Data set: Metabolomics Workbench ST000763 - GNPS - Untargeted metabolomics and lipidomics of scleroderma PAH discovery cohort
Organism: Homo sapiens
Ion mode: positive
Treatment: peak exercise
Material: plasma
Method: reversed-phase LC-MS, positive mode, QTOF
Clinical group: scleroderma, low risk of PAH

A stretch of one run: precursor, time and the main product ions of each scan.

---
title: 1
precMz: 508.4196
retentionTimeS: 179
mz: [88.1145, 89.0620, 104.1041, 177.1175, 379.1773, 409.2492, 473.3998, 508.4170]
intensity: [124, 91, 18, 164, 103, 107, 115, 999]

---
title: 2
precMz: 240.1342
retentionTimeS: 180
mz: [85.0410, 127.0862, 139.0794, 149.0216, 180.9774, 195.1156, 198.0805, 198.0923, 198.1098, 223.1115, 240.1341]
intensity: [252, 498, 27, 106, 109, 32, 98, 63, 114, 17, 999]

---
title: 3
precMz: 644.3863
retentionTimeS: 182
mz: [89.0617, 100.1142, 119.0824, 119.0921, 133.0877, 177.1120, 183.0371, 183.0459, 184.0781, 228.9992, 263.2300, 379.1129, 411.1795, 425.1831, 435.1670, 435.1961, 459.2831, 531.2731, 545.2878, 627.4571, 635.9050, 644.3882]
intensity: [26, 72, 13, 38, 38, 67, 13, 23, 17, 122, 20, 107, 63, 13, 632, 20, 131, 58, 396, 71, 24, 999]

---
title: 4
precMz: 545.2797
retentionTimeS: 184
mz: [85.0725, 100.1119, 119.0819, 133.0986, 165.0402, 183.0343, 183.0444, 228.9988, 379.1057, 397.1997, 425.2208, 435.1696, 545.2774]
intensity: [10, 95, 24, 64, 57, 30, 113, 356, 33, 267, 46, 999, 882]

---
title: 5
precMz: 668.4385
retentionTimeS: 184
mz: [59.0664, 88.0784, 100.1146, 119.0834, 309.2027, 309.2138, 310.2179, 323.2244, 324.2309, 383.2496, 384.2602, 564.2554, 569.3680, 569.3899, 569.4144, 608.5016, 651.2889]
intensity: [42, 26, 90, 49, 116, 290, 277, 749, 640, 178, 160, 43, 98, 108, 98, 999, 93]

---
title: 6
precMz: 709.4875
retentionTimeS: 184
mz: [100.1137, 184.0705, 185.0721, 323.2146, 323.2341, 324.2300, 608.4744, 608.5017, 649.4293, 668.5277, 673.5056, 673.5267, 709.4933]
intensity: [45, 152, 10, 25, 51, 140, 17, 209, 81, 119, 55, 18, 999]

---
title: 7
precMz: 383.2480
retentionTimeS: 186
mz: [323.2261, 324.2323, 341.2366, 383.2514]
intensity: [999, 15, 11, 282]

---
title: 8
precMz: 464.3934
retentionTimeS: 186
mz: [89.0621, 100.1135, 133.0845, 171.1376, 341.1885, 341.2087, 343.0144, 365.2158, 404.2279, 405.2315, 406.2152, 406.2393, 423.2126, 423.2441, 423.3535, 428.3484, 429.3160, 429.3364, 429.3643, 447.1188, 447.3388, 464.3886]
intensity: [33, 82, 114, 69, 31, 43, 107, 44, 97, 167, 40, 30, 89, 61, 31, 69, 31, 69, 72, 119, 42, 999]

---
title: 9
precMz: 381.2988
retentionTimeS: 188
mz: [100.1173, 173.0983, 298.1459, 298.1776, 323.2223, 339.2061, 381.2984]
intensity: [8, 10, 80, 13, 195, 14, 999]

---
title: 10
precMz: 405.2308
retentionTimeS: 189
mz: [133.1005, 323.2276, 364.2415, 405.2270]
intensity: [23, 576, 101, 999]

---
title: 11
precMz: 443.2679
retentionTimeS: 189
mz: [309.2101, 322.2063, 323.2255, 324.2263, 341.2316, 383.2462]
intensity: [431, 10, 999, 21, 28, 218]

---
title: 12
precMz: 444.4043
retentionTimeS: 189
mz: [59.0612, 83.0881, 100.1125, 309.2133, 310.2142, 322.2143, 323.2267, 324.2280, 325.2344, 341.2315, 383.2441, 384.2479, 384.2786, 384.2978, 399.2332, 427.2026, 427.2551, 427.3112, 444.4066]
intensity: [11, 24, 334, 70, 273, 12, 280, 999, 16, 23, 22, 211, 46, 31, 12, 10, 10, 11, 179]

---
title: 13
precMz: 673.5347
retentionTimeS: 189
mz: [315.2244, 329.2427, 367.2805, 389.2632, 613.4991, 673.5339]
intensity: [15, 999, 191, 56, 53, 622]

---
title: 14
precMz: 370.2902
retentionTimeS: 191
mz: [59.0635, 100.1109, 223.0939, 269.1541, 329.2437, 353.2034, 353.2227, 370.2922]
intensity: [13, 48, 34, 28, 771, 84, 32, 999]

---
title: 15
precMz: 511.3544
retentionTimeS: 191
mz: [59.0628, 124.9960, 134.0680, 184.0710, 317.2006, 344.2326, 368.2851, 455.1233, 511.3481]
intensity: [151, 9, 13, 40, 42, 7, 7, 8, 999]

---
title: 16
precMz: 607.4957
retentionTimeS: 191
mz: [59.0635, 165.0941, 323.2259, 341.2352, 431.3933, 486.2061, 547.2471, 607.4928]
intensity: [10, 14, 999, 18, 18, 20, 62, 806]

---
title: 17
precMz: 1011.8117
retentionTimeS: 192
mz: [309.2109, 383.2487, 475.2946, 635.4979, 667.5143, 727.4603, 727.5405, 951.7042]
intensity: [42, 11, 16, 38, 999, 22, 131, 51]

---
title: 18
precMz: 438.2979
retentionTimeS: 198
mz: [100.1172, 113.0002, 113.0580, 169.0249, 239.1496, 253.2565, 421.2720, 421.3634, 438.2997]
intensity: [16, 170, 12, 832, 34, 17, 999, 22, 210]

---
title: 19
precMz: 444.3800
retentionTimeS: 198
mz: [59.0627, 100.1124, 102.1248, 137.1809, 185.1194, 217.9685, 310.2164, 315.1926, 324.2242, 383.2792, 384.2552, 399.2334, 399.2644, 427.3006, 427.3867, 444.3822]
intensity: [333, 151, 8, 9, 20, 17, 106, 40, 237, 59, 103, 113, 60, 16, 62, 999]

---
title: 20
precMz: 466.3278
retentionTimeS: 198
mz: [100.1091, 100.1158, 169.0297, 283.8979, 367.2052, 421.2766, 466.3260]
intensity: [100, 25, 65, 84, 191, 153, 999]

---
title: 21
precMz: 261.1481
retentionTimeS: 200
mz: [54.9890, 88.0782, 98.9755, 99.9781, 140.0022, 141.0035, 141.0307, 158.9959, 159.0341, 159.9985, 160.0370, 177.0686, 200.0291, 200.0628, 201.0274, 201.0607, 201.0698, 208.1321, 219.1245, 220.0545, 220.0971, 261.1448]
intensity: [50, 71, 999, 293, 169, 147, 40, 213, 315, 205, 212, 60, 96, 112, 245, 115, 80, 65, 167, 106, 117, 246]

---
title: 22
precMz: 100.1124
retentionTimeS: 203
mz: [53.0421, 55.0580, 83.0879, 100.1149]
intensity: [40, 999, 766, 622]

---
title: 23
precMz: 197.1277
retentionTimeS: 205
mz: [54.9463, 113.0360, 152.9277, 155.0824, 155.9807, 197.1260]
intensity: [46, 804, 77, 771, 541, 999]

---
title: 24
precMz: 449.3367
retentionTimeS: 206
mz: [59.0628, 69.0418, 366.1750, 366.2110, 366.2263, 389.2502, 414.3308, 449.3362]
intensity: [517, 7, 8, 35, 23, 40, 16, 999]

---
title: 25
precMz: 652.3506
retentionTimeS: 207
mz: [88.0765, 88.0825, 88.1128, 635.3002, 652.3503]
intensity: [12, 18, 238, 16, 999]

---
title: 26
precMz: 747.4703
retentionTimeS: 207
mz: [163.1103, 177.0903, 178.0897, 276.0954, 294.1071, 382.1299, 382.1460, 400.1569, 438.2076, 456.2264, 506.1969, 544.2377, 548.3039, 562.2588, 600.3036, 600.3247, 618.3167, 674.3748, 730.3502, 730.4354, 730.4962, 747.4692]
intensity: [33, 69, 28, 129, 41, 25, 19, 91, 90, 26, 342, 68, 30, 357, 68, 18, 999, 359, 17, 271, 17, 555]

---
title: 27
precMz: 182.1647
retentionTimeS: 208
mz: [58.0684, 84.0776, 84.0841, 98.9759, 99.0955, 101.1032, 123.0630, 123.0959, 124.1128, 140.0835, 182.1628]
intensity: [28, 67, 34, 219, 530, 111, 122, 122, 123, 130, 999]

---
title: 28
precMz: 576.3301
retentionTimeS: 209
mz: [88.1113, 119.0873, 133.0647, 135.0793, 175.1103, 235.1470, 243.0924, 263.1259, 307.1247, 393.8985, 397.1991, 411.1582, 411.1778, 411.1997, 531.2748, 559.3062, 559.3699, 559.4600, 576.3281]
intensity: [9, 303, 90, 44, 16, 59, 13, 20, 35, 32, 202, 24, 130, 12, 921, 67, 10, 48, 999]

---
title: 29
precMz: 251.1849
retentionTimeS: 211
mz: [59.0603, 65.0405, 100.1108, 101.1096, 113.9494, 121.0310, 123.0588, 128.9505, 139.0398, 140.0511, 149.0235, 149.0556, 150.1042, 152.0385, 167.0624, 167.1372, 168.0687, 177.0524, 191.0037, 205.0870, 209.1080, 209.1255]
intensity: [15, 38, 92, 67, 51, 84, 21, 90, 34, 22, 999, 23, 78, 35, 49, 25, 37, 118, 13, 45, 124, 55]

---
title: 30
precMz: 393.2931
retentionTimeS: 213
mz: [57.0726, 71.0862, 72.0911, 98.9748, 100.1126, 113.1312, 127.0869, 149.0225, 150.0259, 151.0272, 167.0348, 168.0364, 169.0421, 272.9314, 280.1649, 281.1679, 309.1653, 310.1631, 333.1454, 334.2287, 351.2027, 393.2924]
intensity: [45, 19, 39, 22, 37, 25, 28, 675, 635, 453, 85, 90, 23, 25, 64, 73, 65, 31, 36, 32, 28, 999]

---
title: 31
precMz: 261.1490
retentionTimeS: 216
mz: [55.9965, 88.1156, 98.9761, 99.0109, 99.9806, 118.9742, 140.0027, 141.0010, 141.0425, 158.0143, 158.9988, 159.0328, 160.0005, 201.0226, 201.0664]
intensity: [16, 134, 999, 22, 286, 96, 338, 235, 201, 110, 194, 388, 355, 62, 202]

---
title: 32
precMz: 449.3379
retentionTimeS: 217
mz: [59.0628, 449.3364]
intensity: [609, 999]

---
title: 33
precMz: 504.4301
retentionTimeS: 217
mz: [59.0635, 88.0774, 88.1140, 100.1122, 114.0881, 119.0853, 133.0649, 149.0198, 164.0789, 165.0923, 187.1448, 205.1199, 323.2427, 324.2353, 337.2164, 353.2032, 384.2433, 391.2927, 428.3647, 429.3751, 446.3759, 504.4281]
intensity: [31, 81, 65, 47, 24, 24, 81, 40, 74, 79, 61, 37, 66, 33, 124, 55, 51, 44, 999, 31, 485, 552]

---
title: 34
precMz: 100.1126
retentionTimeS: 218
mz: [53.0424, 55.0578, 83.0875, 100.1139]
intensity: [44, 999, 766, 619]

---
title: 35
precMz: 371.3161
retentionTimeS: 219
mz: [59.0622, 74.0993, 88.1142, 100.1094, 101.0620, 111.0428, 129.0539, 147.0680, 210.9438, 241.1772, 354.1808, 371.3201]
intensity: [599, 170, 92, 127, 191, 208, 533, 40, 95, 102, 62, 999]

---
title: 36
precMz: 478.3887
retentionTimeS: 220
mz: [88.0769, 88.1132, 391.2884, 478.3816]
intensity: [277, 908, 27, 999]

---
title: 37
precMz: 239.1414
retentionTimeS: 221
mz: [80.9501, 84.0798, 105.0320, 110.0203, 113.0346, 114.0317, 127.0495, 128.0340, 138.0325, 154.0835, 154.0909, 155.0361, 155.0476, 163.0775, 170.0803, 197.0963, 197.1127, 197.1418, 211.1362, 211.1483, 221.1338, 239.1402]
intensity: [14, 7, 99, 79, 6, 17, 117, 12, 24, 13, 26, 19, 139, 160, 90, 177, 51, 18, 15, 30, 23, 999]

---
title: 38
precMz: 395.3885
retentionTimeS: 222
mz: [84.0827, 100.1120, 109.1041, 127.0813, 150.0275, 151.1466, 165.1652, 195.1251, 206.0970, 254.1519, 261.2617, 267.1553, 268.1655, 294.1803, 296.1527, 296.1989, 308.1979, 336.1994, 377.3234, 377.3746, 378.3467, 395.3912]
intensity: [66, 151, 95, 55, 72, 138, 63, 136, 56, 130, 63, 64, 112, 100, 56, 117, 154, 89, 57, 171, 57, 999]

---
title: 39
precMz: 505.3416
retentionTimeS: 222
mz: [59.0633, 89.0620, 115.0857, 133.0661, 134.0692, 182.1640, 188.1521, 338.2223, 447.3900, 505.3366]
intensity: [256, 22, 19, 56, 41, 32, 16, 11, 62, 999]

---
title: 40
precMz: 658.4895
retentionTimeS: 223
mz: [100.1137, 133.0644, 133.0857, 177.0903, 221.1152, 267.1530, 459.2401, 459.2650, 473.2395, 473.2561, 559.3108, 559.3325, 559.3521, 598.4238, 641.3775, 641.4383, 658.4841]
intensity: [31, 14, 12, 246, 14, 7, 14, 46, 7, 14, 29, 9, 7, 46, 18, 24, 999]

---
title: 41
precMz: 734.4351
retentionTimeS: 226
mz: [100.1122, 149.0188, 184.0651, 184.0770, 197.1344, 219.1770, 327.0686, 391.2876, 493.1940, 493.2316, 549.2808, 616.1766, 635.2803, 635.3237, 635.3521, 646.0944, 674.2147, 674.2416, 674.3419, 674.3694, 717.4322, 734.4269]
intensity: [40, 8, 37, 15, 9, 6, 47, 12, 14, 14, 15, 375, 34, 149, 78, 21, 34, 50, 16, 27, 17, 999]

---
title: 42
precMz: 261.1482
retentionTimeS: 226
mz: [54.9969, 88.0812, 98.9752, 99.9808, 101.1193, 140.0022, 141.0052, 141.0408, 158.9985, 159.0376, 160.0037, 160.0359, 200.0192, 200.0545, 201.0251, 201.0629, 202.1116, 220.0574, 220.0870, 220.1077, 242.9920, 244.1240]
intensity: [37, 77, 999, 209, 40, 222, 223, 70, 253, 174, 96, 402, 93, 65, 215, 201, 42, 63, 156, 29, 46, 77]

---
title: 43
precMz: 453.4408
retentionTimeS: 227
mz: [59.0624, 84.0839, 88.1101, 134.0863, 143.1582, 239.1504, 240.1544, 353.3323, 354.1738, 366.2046, 370.1382, 408.3708, 418.3568, 436.3479, 436.3791, 453.4472]
intensity: [397, 104, 187, 132, 68, 132, 220, 214, 214, 54, 219, 230, 485, 178, 931, 999]

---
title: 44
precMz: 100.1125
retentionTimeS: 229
mz: [53.0420, 55.0579, 83.0878, 100.1144]
intensity: [39, 999, 714, 608]

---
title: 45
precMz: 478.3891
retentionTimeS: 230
mz: [88.0775, 88.1133, 117.0114, 149.0270, 165.0284, 183.0379, 229.0045, 230.0099, 297.1328, 380.1091, 391.2860, 418.1607, 435.1656, 436.1738, 478.3822]
intensity: [239, 999, 14, 15, 15, 26, 44, 23, 10, 18, 19, 15, 14, 95, 910]

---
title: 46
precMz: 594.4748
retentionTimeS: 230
mz: [100.1145, 111.1125, 137.0982, 249.2173, 279.2172, 279.2333, 487.0418, 541.4653, 559.4458, 559.4701, 576.4947, 577.3741, 577.4050, 577.4567, 577.4807, 594.4725]
intensity: [176, 32, 18, 48, 38, 77, 34, 357, 54, 521, 147, 147, 111, 184, 369, 999]

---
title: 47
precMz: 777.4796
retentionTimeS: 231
mz: [163.1080, 179.1065, 217.1564, 219.1750, 306.1137, 346.1752, 468.2073, 468.2295, 470.2270, 524.2764, 592.2614, 630.3172, 648.3263, 686.3688, 686.3950, 704.3943, 717.3088, 717.4202, 733.3666, 742.4370, 742.4663, 777.4824]
intensity: [54, 122, 63, 578, 32, 31, 59, 29, 30, 273, 101, 87, 442, 18, 54, 223, 19, 31, 24, 67, 27, 999]

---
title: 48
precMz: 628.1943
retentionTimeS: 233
mz: [73.0459, 149.0478, 207.0330, 223.0620, 241.0733, 265.0174, 266.9986, 281.0492, 297.0851, 339.0180, 341.0155, 355.0686, 371.1006, 389.1214, 429.0916, 445.1232, 577.1237, 593.1422, 593.1736, 611.1595, 611.3019, 628.1932]
intensity: [14, 15, 63, 240, 36, 11, 206, 181, 77, 15, 167, 905, 999, 26, 155, 230, 30, 64, 20, 66, 10, 732]

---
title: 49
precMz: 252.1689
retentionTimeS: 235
mz: [84.0806, 109.0409, 123.0890, 126.0647, 127.0462, 149.0219, 151.0924, 153.1019, 168.0425, 168.0802, 168.1153, 169.0965, 178.0523, 179.1058, 182.1269, 210.0885, 210.1209, 210.1386, 210.1621, 224.0914, 235.1678, 252.1706]
intensity: [117, 290, 47, 352, 72, 65, 66, 101, 83, 111, 341, 65, 52, 133, 72, 46, 88, 52, 377, 64, 999, 871]

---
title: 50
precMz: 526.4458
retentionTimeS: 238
mz: [59.0599, 83.0885, 88.0767, 88.1139, 89.0591, 100.1137, 103.0395, 131.0702, 133.0774, 133.0880, 147.0673, 184.0750, 327.2045, 341.1792, 341.1906, 341.3017, 439.2644, 508.3607, 509.3970, 509.4174, 509.4432, 526.4446]
intensity: [14, 8, 75, 532, 16, 96, 9, 28, 21, 17, 29, 12, 152, 63, 19, 11, 13, 7, 7, 51, 55, 999]

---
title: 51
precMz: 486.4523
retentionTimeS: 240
mz: [59.0616, 88.0731, 88.0778, 88.1144, 100.1127, 199.0754, 292.2566, 299.1579, 399.2523, 451.3976, 469.4168, 486.4460]
intensity: [34, 21, 35, 574, 716, 53, 57, 39, 343, 71, 97, 999]

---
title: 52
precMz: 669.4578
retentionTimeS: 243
mz: [59.0654, 119.0894, 219.1746, 279.0931, 570.3901, 596.3591, 596.3895, 609.4532]
intensity: [113, 53, 999, 108, 271, 171, 119, 40]

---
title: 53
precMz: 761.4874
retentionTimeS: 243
mz: [179.1063, 203.1437, 219.1748, 632.3333, 688.3950, 744.4579, 761.4832]
intensity: [41, 13, 836, 10, 34, 103, 999]

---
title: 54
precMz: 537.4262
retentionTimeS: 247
mz: [59.0631, 147.0649, 281.0412, 337.2126, 415.0403, 417.2919, 442.1261, 477.1848, 477.3227, 537.4205]
intensity: [223, 32, 22, 36, 26, 53, 55, 71, 21, 999]

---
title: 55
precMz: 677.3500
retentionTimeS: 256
mz: [59.0638, 100.1153, 531.1444, 616.1595, 616.1817, 617.1796, 617.2246, 617.4424, 677.3458]
intensity: [118, 7, 8, 7, 58, 483, 23, 41, 999]

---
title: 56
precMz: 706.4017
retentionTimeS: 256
mz: [88.0779, 88.1129, 184.0733, 644.2074, 646.1738, 648.4936, 662.2417, 675.1727, 704.1283, 706.3937]
intensity: [43, 173, 19, 9, 13, 36, 14, 14, 19, 999]

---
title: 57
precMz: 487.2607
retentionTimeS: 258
mz: [83.0510, 88.1140, 97.0776, 156.0914, 159.0172, 171.1223, 211.0432, 211.0543, 215.0805, 320.9270, 320.9384, 322.9187, 323.1811, 329.2432, 338.9750, 339.0416, 353.1870, 383.0379, 404.2226, 427.0271, 427.0783, 487.2595]
intensity: [35, 34, 31, 25, 40, 18, 17, 17, 16, 25, 28, 21, 81, 18, 22, 47, 314, 15, 28, 24, 53, 999]

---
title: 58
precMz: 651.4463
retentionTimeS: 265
mz: [100.1114, 130.0269, 184.0712, 185.0641, 185.0874, 198.0876, 203.1424, 219.1741, 220.0776, 261.1107, 416.2554, 524.4501, 634.3773, 634.4261]
intensity: [31, 94, 202, 15, 16, 789, 27, 656, 17, 54, 999, 13, 26, 228]

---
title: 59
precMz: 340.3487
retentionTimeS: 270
mz: [57.0710, 67.0661, 71.0928, 84.0856, 100.1107, 102.0940, 102.1309, 158.9999, 171.0809, 179.1746, 211.1407, 213.1178, 213.1312, 239.1432, 255.1411, 298.1878, 305.2958, 305.3135, 322.1778, 323.2009, 323.3170, 323.3304]
intensity: [274, 198, 459, 555, 333, 999, 550, 381, 474, 324, 351, 353, 795, 748, 386, 313, 317, 581, 434, 326, 217, 839]

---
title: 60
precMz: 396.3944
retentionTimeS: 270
mz: [59.0634, 59.0872, 84.0851, 88.0753, 100.1147, 101.0572, 214.1559, 309.2196, 336.2310, 338.3417, 396.3949]
intensity: [999, 13, 21, 11, 52, 12, 17, 10, 96, 43, 857]

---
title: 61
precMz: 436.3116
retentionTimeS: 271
mz: [57.0730, 71.0859, 147.1198, 149.0242, 167.0344, 228.9938, 231.0012, 261.1538, 279.1261, 279.1525, 337.1918, 363.0966, 376.2802, 391.2855, 418.1525, 418.1729, 419.1667, 419.3156]
intensity: [14, 11, 14, 201, 37, 13, 16, 21, 21, 42, 14, 42, 15, 220, 16, 12, 999, 61]

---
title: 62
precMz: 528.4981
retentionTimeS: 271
mz: [55.0531, 55.0606, 83.0851, 83.0942, 100.1135, 109.1028, 323.2250, 393.3769, 411.3794, 429.3918, 429.4124, 468.3395, 528.4994]
intensity: [6, 8, 14, 22, 462, 16, 12, 15, 102, 31, 5, 8, 999]

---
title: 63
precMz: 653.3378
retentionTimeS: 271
mz: [83.0528, 323.1812, 353.1858, 391.0827, 391.1082, 447.1643, 597.1121, 653.3329]
intensity: [20, 41, 145, 15, 74, 118, 9, 999]
